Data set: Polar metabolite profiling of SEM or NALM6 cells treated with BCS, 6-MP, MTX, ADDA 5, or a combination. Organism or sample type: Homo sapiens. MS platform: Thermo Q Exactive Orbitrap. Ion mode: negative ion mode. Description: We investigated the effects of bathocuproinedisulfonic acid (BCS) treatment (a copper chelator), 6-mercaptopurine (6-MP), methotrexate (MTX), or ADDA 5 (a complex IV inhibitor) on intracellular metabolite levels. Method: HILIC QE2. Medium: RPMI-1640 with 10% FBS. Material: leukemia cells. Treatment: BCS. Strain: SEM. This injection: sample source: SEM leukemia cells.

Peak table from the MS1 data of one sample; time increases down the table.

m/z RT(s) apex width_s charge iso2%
127.005 1000 2.9e5 138 - -
94.981 1014 2.0e6 5 - -
94.981 1017 2.0e6 9 - -
80.965 1017 5.6e5 12 - -
154.016 1018 4.4e5 101 - -
101.025 1018 3.1e5 12 - -
94.981 1028 2.0e6 20 - -
101.025 1029 3.3e5 16 - -
135.031 1043 6.0e5 71 - -
94.981 1048 2.0e6 9 - -
94.981 1057 2.0e6 17 - -
80.965 1060 5.5e5 26 - -
118.944 1060 3.1e5 214 - -
80.965 1068 5.3e5 8 - -
101.025 1070 3.0e5 34 - -
158.936 1070 1.7e5 199 - -
172.959 1071 2.8e5 232 - -
143.109 1071 2.1e5 26 - -
154.949 1071 2.1e5 235 - -
91.022 1073 3.1e5 19 - -
94.981 1074 1.9e6 6 - -
101.025 1079 2.8e5 11 - -
180.959 1081 1.8e5 151 - -
94.981 1084 1.9e6 9 - -
80.965 1084 5.4e5 22 - -
94.993 1088 1.9e5 191 - -
246.930 1096 1.7e5 64 - -
224.907 1098 1.6e5 69 - -
264.899 1099 1.3e5 25 - -
281.249 1105 7.7e5 3 - -
80.012 1105 2.7e5 5 - -
143.109 1105 2.4e5 36 - -
94.981 1107 2.0e6 23 - -
128.037 1108 4.8e5 174 - -
135.031 1110 6.5e5 49 - -
365.993 1111 2.2e5 20 - -
979.348 1113 1.9e5 4 - -
137.037 1114 1.6e5 400 - -
228.948 1114 1.6e5 4 - -
966.016 1114 1.4e5 12 - -
162.954 1116 7.8e5 13 - -
100.040 1116 2.0e5 15 - -
140.935 1116 1.9e5 7 - -
228.917 1117 1.8e5 12 - -
334.923 1117 1.3e5 6 - -
246.898 1119 1.2e6 28 - -
189.944 1119 8.5e5 33 - -
122.964 1119 2.6e5 12 - -
162.973 1119 1.8e5 31 - -
270.962 1119 1.4e5 4 - -
873.714 1119 1.4e5 6 - -
377.910 1119 1.3e5 14 - -
352.863 1120 9.4e5 24 - -
190.944 1120 5.8e5 32 - -
162.905 1120 4.2e5 15 - -
580.313 1120 4.1e5 10 - -
895.371 1120 3.2e5 16 - -
122.974 1120 3.0e5 9 - -
838.395 1120 2.6e5 12 - -
103.414 1120 1.8e5 10 - -
984.178 1120 1.7e5 6 - -
150.964 1120 1.7e5 9 - -
122.932 1120 1.6e5 12 - -
294.767 1120 1.6e5 14 - -
224.907 1120 1.5e5 9 - -
334.730 1120 1.4e5 16 - -
458.827 1121 4.0e5 24 - -
376.907 1122 1.7e6 26 - -
758.758 1122 1.4e6 25 1 -
171.962 1122 7.2e5 33 - -
237.933 1122 6.5e5 26 - -
825.230 1122 4.9e5 22 - -
767.417 1122 4.8e5 12 - -
402.884 1122 3.7e5 25 - -
686.780 1122 3.2e5 22 - -
489.853 1122 2.8e5 19 - -
498.819 1122 2.5e5 25 - -
162.951 1122 2.5e5 23 - -
122.973 1122 2.5e5 15 - -
335.398 1122 2.3e5 10 - -
79.865 1122 2.1e5 15 - -
228.838 1122 2.1e5 16 - -
100.219 1122 1.4e5 30 - -
454.853 1123 1.7e5 16 - -
348.388 1123 2.0e6 24 - -
368.384 1123 1.7e6 23 2 -
163.965 1123 1.4e6 33 - -
180.927 1123 1.2e6 33 - -
162.954 1123 8.4e5 19 - -
931.696 1123 6.0e5 23 1 -
613.301 1123 5.4e5 21 - -
983.677 1123 5.0e5 23 - -
248.895 1123 4.7e5 26 - -
683.443 1123 3.8e5 19 - -
845.228 1123 3.8e5 25 - -
692.785 1123 2.6e5 23 - -
481.888 1123 1.9e5 20 - -
375.923 1123 1.9e5 24 - -
564.793 1123 1.8e5 22 - -
944.026 1123 1.7e5 18 - -
359.891 1123 1.6e5 12 - -
293.920 1123 1.5e5 18 - -
271.945 1123 1.4e5 6 - -
791.743 1124 2.1e6 23 - -
613.802 1124 1.4e6 23 1 -
286.891 1124 1.1e6 28 - -
908.711 1124 1.0e6 22 - -
190.956 1124 7.6e5 33 - -
719.265 1124 7.6e5 20 2 -
686.280 1124 7.4e5 10 - -
295.405 1124 7.4e5 22 - -
228.944 1124 6.1e5 16 - -
633.297 1124 5.7e5 19 - -
272.922 1124 5.1e5 28 - -
123.972 1124 5.0e5 35 - -
220.919 1124 4.6e5 24 - -
228.942 1124 4.5e5 4 - -
288.887 1124 4.2e5 23 - -
182.924 1124 3.7e5 36 - -
696.773 1124 3.3e5 24 - -
162.970 1124 3.1e5 29 - -
354.860 1124 2.8e5 29 - -
246.943 1124 2.8e5 6 - -
211.954 1124 2.6e5 30 - -
103.413 1124 2.2e5 9 - -
383.889 1124 2.0e5 20 - -
91.638 1124 2.0e5 29 - -
123.005 1124 1.9e5 28 - -
230.948 1124 1.7e5 19 - -
70.313 1124 1.5e5 14 - -
417.903 1124 1.4e5 13 - -
480.853 1126 8.6e5 22 - -
310.935 1126 1.9e6 26 1 -
206.951 1126 1.9e6 33 - -
844.727 1126 1.8e6 20 - -
401.370 1126 1.7e6 25 1 -
269.958 1126 1.5e6 28 1 -
897.708 1126 1.2e6 25 - -
877.712 1126 1.2e6 23 - -
970.687 1126 9.8e5 22 - -
162.967 1126 7.5e5 33 - -
950.691 1126 6.7e5 19 - -
802.742 1126 6.2e5 20 - -
739.261 1126 5.9e5 22 - -
560.317 1126 5.5e5 21 2 -
826.733 1126 4.9e5 23 - -
772.249 1126 4.7e5 17 - -
163.016 1126 4.7e5 28 - -
789.407 1126 4.4e5 10 - -
91.639 1126 4.4e5 22 - -
754.087 1126 4.3e5 22 - -
468.855 1126 3.4e5 24 - -
449.861 1126 3.2e5 19 - -
79.865 1126 2.8e5 7 - -
588.836 1126 2.6e5 23 - -
315.402 1126 2.2e5 12 - -
268.939 1126 2.0e5 16 - -
460.823 1126 1.8e5 7 - -
268.936 1126 1.7e5 9 - -
349.390 1126 1.6e5 4 - -
83.726 1126 1.4e5 25 - -
150.964 1126 1.3e5 19 - -
264.899 1126 1.3e5 16 - -
608.791 1126 1.3e5 19 - -
400.890 1127 4.0e5 23 - -
633.797 1127 3.8e5 16 - -
683.778 1127 1.4e5 20 - -
96.988 1127 2.1e6 36 - -
453.850 1127 1.8e6 22 - -
441.864 1127 1.7e6 24 - -
526.828 1127 1.1e6 22 - -
442.865 1127 9.1e5 23 - -
296.908 1127 9.1e5 28 1 -
392.855 1127 7.3e5 25 - -
547.828 1127 7.2e5 22 - -
296.919 1127 5.9e5 29 - -
792.245 1127 4.4e5 17 - -
82.973 1127 2.5e5 29 - -
243.979 1127 2.1e5 21 - -
124.003 1127 1.7e5 10 - -
527.330 1127 1.6e5 19 - -
315.902 1127 1.5e5 13 - -
790.076 1127 1.2e5 14 - -
294.886 1128 4.0e5 26 - -
400.846 1128 3.5e5 26 - -
454.352 1128 2.2e5 14 - -
312.914 1129 2.0e6 29 - -
82.975 1129 1.2e6 19 - -
416.900 1129 1.2e6 26 - -
864.723 1129 1.0e6 23 - -
482.871 1129 8.4e5 21 1 -
256.927 1129 7.4e5 30 - -
362.891 1129 5.6e5 26 - -
873.382 1129 4.7e5 14 - -
244.963 1129 3.6e5 22 - -
654.791 1129 3.3e5 11 - -
294.890 1129 3.0e5 13 - -
440.892 1129 2.2e5 23 - -
440.829 1129 2.0e5 25 - -
335.059 1129 1.9e5 14 - -
